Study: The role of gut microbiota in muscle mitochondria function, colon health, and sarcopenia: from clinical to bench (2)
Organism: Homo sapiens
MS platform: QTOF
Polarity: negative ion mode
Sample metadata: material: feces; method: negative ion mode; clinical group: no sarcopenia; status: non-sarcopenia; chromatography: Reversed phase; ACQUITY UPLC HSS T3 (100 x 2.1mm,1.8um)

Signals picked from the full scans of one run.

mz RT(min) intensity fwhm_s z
261.007 2.89 1.6e3 4 -
252.087 2.95 1.4e3 3 -
346.115 2.96 1.2e3 3 1
172.991 3.01 2.1e3 5 -
139.092 3.03 5.3e3 3 -
137.025 3.03 5.1e3 3 1
93.035 3.03 4.7e3 3 -
160.040 3.03 1.6e3 3 -
268.059 3.03 1.2e3 3 -
303.031 3.03 1.2e3 3 -
183.083 3.04 8.6e4 3 1
245.013 3.04 1.4e4 4 1
345.920 3.04 2.1e3 3 -
182.076 3.04 1.9e3 3 -
343.923 3.04 1.9e3 3 -
263.103 3.04 1.1e3 3 -
178.051 3.06 1.3e4 3 1
181.050 3.06 1.2e4 3 1
135.046 3.06 8.4e3 3 1
305.914 3.06 2.3e3 3 -
179.035 3.06 1.6e3 3 -
307.912 3.06 1.4e3 3 -
341.891 3.06 1.3e3 3 -
343.888 3.06 1.2e3 3 -
339.876 3.06 1.2e3 3 -
134.062 3.06 1.2e3 3 -
341.873 3.06 1.1e3 3 -
159.066 3.07 3.8e3 3 -
229.098 3.08 4.5e3 3 1
87.046 3.09 5.4e4 3 1
151.040 3.11 1.8e3 3 -
109.030 3.11 1.5e3 4 -
131.071 3.13 1.8e3 3 -
777.199 3.16 2.3e3 3 1
741.222 3.16 1.5e3 3 1
804.217 3.16 1.5e3 2 1
433.113 3.16 1.3e3 3 -
245.013 3.23 2.3e4 3 1
165.056 3.23 1.5e3 4 -
285.171 3.25 7.3e4 3 1
321.147 3.25 1.0e4 3 1
446.012 3.25 4.2e3 3 1
348.166 3.25 4.2e3 3 1
61.989 3.25 3.3e3 3 -
410.034 3.25 2.7e3 2 1
231.069 3.25 1.2e3 3 -
450.006 3.25 1.2e3 3 -
217.108 3.31 1.6e3 3 -
137.025 3.33 2.0e3 3 -
143.071 3.34 1.4e3 48 -
212.002 3.35 3.4e3 5 1
131.071 3.44 2.5e3 3 -
589.212 3.45 1.5e3 3 -
616.231 3.45 1.3e3 3 -
261.134 3.46 2.2e3 3 -
219.978 3.47 1.7e3 109 -
208.062 3.47 1.6e3 3 -
190.051 3.53 1.2e4 3 1
146.062 3.53 4.6e3 3 -
201.113 3.53 1.5e3 3 -
209.046 3.55 1.9e3 9 -
563.140 3.57 1.3e4 3 1
165.057 3.66 3.8e5 3 1
145.087 3.66 3.2e3 23 1
353.100 3.66 3.0e3 3 1
455.983 3.66 1.7e3 4 -
93.035 3.66 1.6e3 3 -
325.897 3.67 1.4e4 3 1
329.103 3.67 4.4e3 3 1
329.891 3.67 3.3e3 3 1
210.041 3.67 3.0e3 4 -
119.053 3.67 2.2e3 16 -
223.014 3.67 1.9e3 3 -
331.118 3.67 1.5e3 3 -
285.005 3.67 1.3e3 3 -
247.058 3.67 1.2e3 4 -
250.033 3.68 1.6e3 4 -
431.098 3.75 3.4e3 4 1
468.244 3.75 1.3e3 3 -
173.082 3.77 2.1e3 6 -
221.848 3.78 2.8e3 126 -
194.928 3.79 1.2e3 13 -
225.927 3.80 1.2e3 15 -
217.003 3.82 2.6e3 14 -
707.181 3.82 2.5e3 3 1
146.966 3.83 1.3e3 171 -
283.155 3.85 1.6e3 3 -
219.849 3.89 4.8e3 118 -
217.108 3.90 1.6e3 3 -
199.805 3.93 8.7e3 14 -
187.037 3.93 1.7e3 4 -
369.068 3.93 1.2e3 3 -
165.056 3.94 1.0e6 3 1
331.119 3.94 2.1e5 2 1
121.066 3.94 1.2e5 3 1
119.050 3.94 3.7e4 3 1
325.897 3.94 2.8e4 3 1
197.808 3.94 1.8e4 14 -
106.043 3.94 1.8e4 3 1
195.811 3.94 1.6e4 6 -
329.102 3.94 1.4e4 2 1
160.842 3.94 1.3e4 5 -
162.839 3.94 1.1e4 5 -
353.100 3.94 8.2e3 3 1
210.041 3.94 6.5e3 4 1
329.891 3.94 6.1e3 3 1
455.983 3.94 4.2e3 4 1
250.033 3.94 3.8e3 3 1
164.836 3.94 3.4e3 4 -
535.127 3.94 2.9e3 3 1
223.014 3.94 2.3e3 4 -
285.005 3.94 2.2e3 4 -
432.060 3.94 2.0e3 3 1
201.802 3.94 1.5e3 8 -
265.998 3.94 1.3e3 4 -
474.023 3.94 1.3e3 3 -
135.046 3.94 1.7e3 3 -
745.233 3.96 2.0e3 2 1
579.171 3.97 5.7e4 3 1
615.148 3.97 2.7e4 3 1
642.166 3.97 1.9e4 3 1
677.138 3.97 4.2e3 3 1
271.061 3.98 1.3e3 3 -
736.248 3.99 2.3e3 2 1
98.067 4.00 8.3e4 3 1
156.072 4.00 7.2e4 3 1
112.082 4.00 6.3e3 3 1
316.912 4.00 1.7e3 3 -
97.060 4.01 2.8e3 3 -
155.065 4.01 2.2e3 3 -
318.909 4.01 1.8e3 3 -
219.846 4.03 4.5e3 10 -
259.816 4.04 1.3e3 12 -
217.003 4.04 2.0e3 10 -
220.061 4.07 1.3e4 3 1
249.051 4.07 2.5e3 4 -
174.056 4.07 1.8e3 3 -
423.118 4.07 1.7e3 3 1
130.066 4.07 1.4e3 4 -
265.046 4.07 1.3e3 4 -
421.103 4.07 1.3e3 3 1
125.874 4.07 1.2e3 6 -
116.050 4.07 1.1e3 4 -
204.067 4.08 6.1e4 3 1
144.045 4.08 7.3e3 4 1
158.061 4.08 6.4e3 3 1
128.051 4.08 2.2e3 4 -
328.931 4.08 2.1e3 3 -
146.061 4.08 1.9e3 3 -
349.118 4.08 1.6e3 3 -
330.927 4.08 1.2e3 3 -
191.046 4.08 1.2e3 5 -
101.061 4.12 6.5e3 3 -
667.138 4.14 1.2e3 5 1
609.183 4.15 3.2e5 3 1
672.178 4.15 3.0e5 3 1
645.159 4.15 1.3e5 3 1
301.071 4.15 2.1e4 3 1
707.149 4.15 1.7e4 4 1
770.022 4.15 4.5e3 3 1
723.174 4.15 2.8e3 3 1
734.045 4.16 2.9e3 4 1
654.166 4.16 2.7e3 4 1
774.017 4.16 1.4e3 4 1
694.157 4.16 1.3e3 4 1
367.212 4.18 1.2e3 3 -
241.108 4.24 2.5e4 3 1
197.118 4.24 2.4e3 3 -
365.972 4.24 1.7e3 3 -
181.086 4.24 1.4e3 3 -
485.275 4.24 2.0e4 2 1
548.270 4.24 3.2e3 2 1
369.191 4.25 1.7e3 3 -
521.251 4.25 1.5e3 3 -
101.061 4.27 3.6e3 3 -
363.180 4.32 1.3e3 3 -
165.072 4.33 2.4e4 3 1
121.082 4.33 1.6e4 3 1
199.805 4.34 5.1e3 160 -
157.087 4.38 2.0e3 34 -
265.108 4.38 1.5e3 3 -
150.002 4.40 1.9e3 4 -
235.000 4.41 2.1e4 3 1
278.990 4.41 2.0e4 3 -
174.997 4.41 4.6e3 4 1
279.990 4.41 2.3e3 4 -
280.986 4.41 1.5e3 3 -
248.979 4.41 1.4e3 4 -
187.098 4.42 6.5e3 3 1
483.259 4.43 4.9e3 2 1
243.124 4.48 5.3e3 5 1
235.139 4.49 5.3e3 3 1
329.102 4.49 1.2e3 3 -
121.029 4.49 7.6e3 3 1
197.808 4.53 1.1e4 159 1
467.264 4.53 1.1e3 3 -
195.811 4.55 9.1e3 190 -
91.056 4.61 6.8e3 3 -
159.102 4.61 6.0e3 24 -
317.150 4.62 3.1e3 3 1
466.290 4.62 1.1e3 5 1
267.160 4.68 7.0e3 3 1
389.090 4.68 1.5e3 3 -
185.118 4.69 2.1e3 4 -
245.139 4.72 1.8e3 4 -
283.118 4.72 1.5e3 3 -
243.124 4.73 1.4e3 3 -
589.302 4.74 2.4e4 4 1
317.150 4.74 3.3e3 3 1
652.297 4.74 1.9e3 4 1
687.269 4.75 1.2e3 5 1
221.843 4.78 4.1e3 122 -
267.123 4.82 2.8e3 3 1
219.846 4.85 6.5e3 122 -
593.186 4.88 1.1e4 3 1
629.162 4.88 6.7e3 3 1
656.181 4.88 5.4e3 3 1
285.077 4.88 1.4e3 3 -
297.133 4.92 2.9e3 3 1
301.144 4.93 2.4e3 3 1
138.020 4.93 1.2e3 14 -
194.928 4.96 1.1e3 94 -
269.175 4.99 2.7e3 3 1
531.222 4.99 1.3e3 3 1
343.085 5.01 2.1e3 4 1
469.280 5.12 1.2e3 3 -
305.081 5.14 3.7e4 3 1
427.269 5.14 1.4e3 3 1
304.077 5.14 1.3e3 3 -
527.267 5.16 6.1e3 3 1
376.103 5.16 3.9e3 3 1
313.108 5.16 3.5e3 4 1
393.194 5.20 2.5e3 12 1
726.381 5.22 2.5e3 4 1
789.376 5.22 2.2e3 4 1
762.358 5.22 2.2e3 3 1
257.819 5.25 5.5e3 122 -
407.279 5.27 1.3e4 3 1
443.256 5.27 3.0e3 3 1
179.108 5.27 1.1e3 3 -
188.071 5.29 2.0e3 3 -
179.071 5.30 6.7e3 3 1
425.253 5.30 1.4e3 4 1
401.209 5.30 1.2e3 3 -
127.077 5.31 2.8e4 3 1
171.103 5.32 2.4e3 41 -
149.061 5.35 6.1e3 3 -
173.118 5.39 7.6e3 26 1
259.816 5.39 2.0e3 122 -
255.822 5.40 5.8e3 122 -
527.267 5.47 1.6e3 4 1
225.113 5.49 1.2e3 3 -
405.263 5.50 3.2e3 3 1
387.201 5.52 1.6e3 4 1
272.129 5.52 1.1e3 4 -
174.997 5.52 1.9e3 3 -
473.217 5.59 2.1e4 3 1
536.212 5.59 1.8e3 3 1
172.994 5.63 1.5e3 4 -
170.997 5.64 4.3e3 4 -
471.201 5.65 4.2e3 3 1
369.173 5.65 2.3e3 4 1
507.178 5.65 1.7e3 3 1
515.227 5.65 1.2e3 3 -
534.196 5.66 4.5e3 3 1
403.269 5.66 1.6e3 5 1
413.199 5.66 1.1e3 3 -
271.061 5.66 5.4e3 3 1
471.201 5.73 2.6e3 3 -
204.100 5.74 2.5e4 3 1
129.092 5.74 1.2e3 31 -
407.280 5.75 8.2e4 3 1
443.256 5.75 2.6e4 3 1
470.275 5.75 1.2e4 2 1
815.566 5.75 6.7e3 2 1
492.256 5.75 1.9e3 3 1
568.120 5.75 1.5e3 2 1
465.238 5.76 1.8e3 3 1
532.144 5.76 1.5e3 3 1
527.228 5.76 1.2e3 4 -
242.176 5.80 6.9e3 3 1
405.263 5.82 7.5e3 4 1
465.284 5.82 3.6e3 3 1
441.240 5.82 2.0e3 3 1
536.322 5.84 2.0e3 3 1
360.108 5.85 1.0e4 3 1
297.113 5.85 5.9e3 3 1
333.089 5.85 3.1e3 3 1
485.220 5.85 1.3e3 4 1
411.105 5.85 1.2e3 3 -
301.071 5.86 3.1e4 3 1
461.912 5.86 1.9e3 3 -
463.909 5.86 1.4e3 4 -
61.989 5.86 5.2e3 6 -
407.279 5.87 3.1e3 4 -
518.202 5.89 4.1e4 3 1
491.183 5.89 1.9e4 3 1
515.227 5.89 1.5e4 3 1
329.233 5.89 8.2e3 4 1
569.199 5.89 1.4e3 3 1
365.208 5.89 1.2e3 5 -
487.236 5.98 2.9e3 4 1
225.926 5.98 1.8e3 27 -
301.202 5.99 6.1e3 3 1
185.118 6.05 2.4e3 36 -
243.899 6.05 2.2e3 19 -
187.134 6.06 7.4e3 24 1
229.144 6.06 1.3e3 3 -
209.949 6.06 6.1e3 24 -
457.222 6.07 1.9e3 3 1
459.238 6.08 4.7e3 3 1
465.248 6.11 4.4e3 3 1
447.311 6.13 1.7e3 3 1
287.223 6.14 4.5e3 3 1
161.036 6.17 4.8e3 4 1
815.565 6.17 2.2e3 2 1
407.280 6.18 4.1e4 3 1
443.256 6.18 1.1e4 3 1
470.275 6.18 3.2e3 3 1
676.068 6.21 4.8e3 3 1
471.240 6.21 2.6e3 8 1
515.228 6.22 1.3e5 3 1
578.224 6.22 7.4e4 3 1
551.204 6.22 9.2e3 3 1
1031.462 6.22 8.3e3 2 1
613.194 6.22 2.7e3 3 1
629.219 6.22 2.6e3 3 1
600.205 6.22 2.4e3 3 1
680.064 6.22 1.4e3 3 1
615.152 6.22 1.1e3 3 1
453.191 6.25 3.8e4 3 1
516.187 6.25 3.5e4 3 1
489.168 6.25 2.0e4 3 1
513.212 6.25 1.9e4 3 1
61.989 6.25 1.6e4 3 -
146.966 6.25 1.7e3 162 -
548.212 6.26 1.5e3 3 1
469.225 6.32 6.1e3 5 1
405.264 6.35 3.1e4 5 1
465.285 6.35 1.5e4 3 1
441.240 6.35 8.4e3 5 1
811.534 6.35 5.7e3 3 1
79.958 6.40 4.6e3 18 -
285.207 6.40 1.1e3 3 -
367.157 6.42 7.0e3 4 1
403.248 6.42 2.6e3 3 1
463.269 6.42 1.8e3 3 1
567.298 6.46 2.6e3 3 1
219.978 6.52 2.9e3 228 -
143.108 6.55 1.9e3 31 -
511.272 6.55 1.2e3 5 1
385.132 6.58 4.1e3 5 1
397.204 6.63 2.1e3 4 1
239.060 6.69 7.2e3 3 1
223.028 6.69 5.7e3 3 1
407.279 6.69 2.1e3 4 1
497.347 6.69 1.4e3 3 1
520.327 6.69 1.3e3 3 1
417.321 6.69 1.2e3 33 -
201.149 6.71 7.6e3 25 -
199.133 6.74 2.1e3 54 -
569.314 6.74 1.5e3 4 1
375.184 6.75 1.2e4 5 1
197.905 6.81 1.2e3 30 -
399.147 6.82 4.1e3 5 1
210.949 6.82 1.5e3 29 -
211.946 6.84 1.4e3 29 -
499.233 6.84 2.0e4 3 1
475.188 6.84 1.4e4 3 1
439.212 6.84 1.1e4 3 1
209.949 6.84 1.0e4 29 -
502.207 6.85 2.1e4 3 1
469.225 6.85 5.3e3 4 -
61.989 6.86 1.3e4 6 -
465.237 6.88 1.4e3 4 1
813.549 6.89 6.2e3 2 1
405.263 6.89 4.9e3 4 1
468.259 6.89 4.3e3 3 1
441.240 6.89 2.5e3 3 1
391.284 6.89 1.3e3 4 -
407.280 6.89 1.2e5 4 1
815.566 6.89 7.5e4 3 1
443.256 6.89 6.4e4 3 1
470.275 6.89 3.4e4 3 1
492.256 6.89 2.9e3 4 1
837.547 6.89 2.5e3 3 1
568.119 6.89 2.1e3 4 1
285.076 6.99 1.9e3 3 -
471.241 7.03 4.8e4 4 1
391.285 7.08 1.0e4 3 1
451.305 7.08 6.3e3 3 1
427.261 7.08 2.9e3 3 1
654.311 7.16 1.1e3 4 1
591.317 7.17 5.2e3 3 1
589.301 7.17 2.3e3 4 1
293.175 7.17 2.1e3 4 1
269.248 7.17 1.5e3 44 -
267.123 7.20 2.2e3 3 -
389.269 7.23 2.3e4 3 1
157.123 7.24 1.9e3 30 -
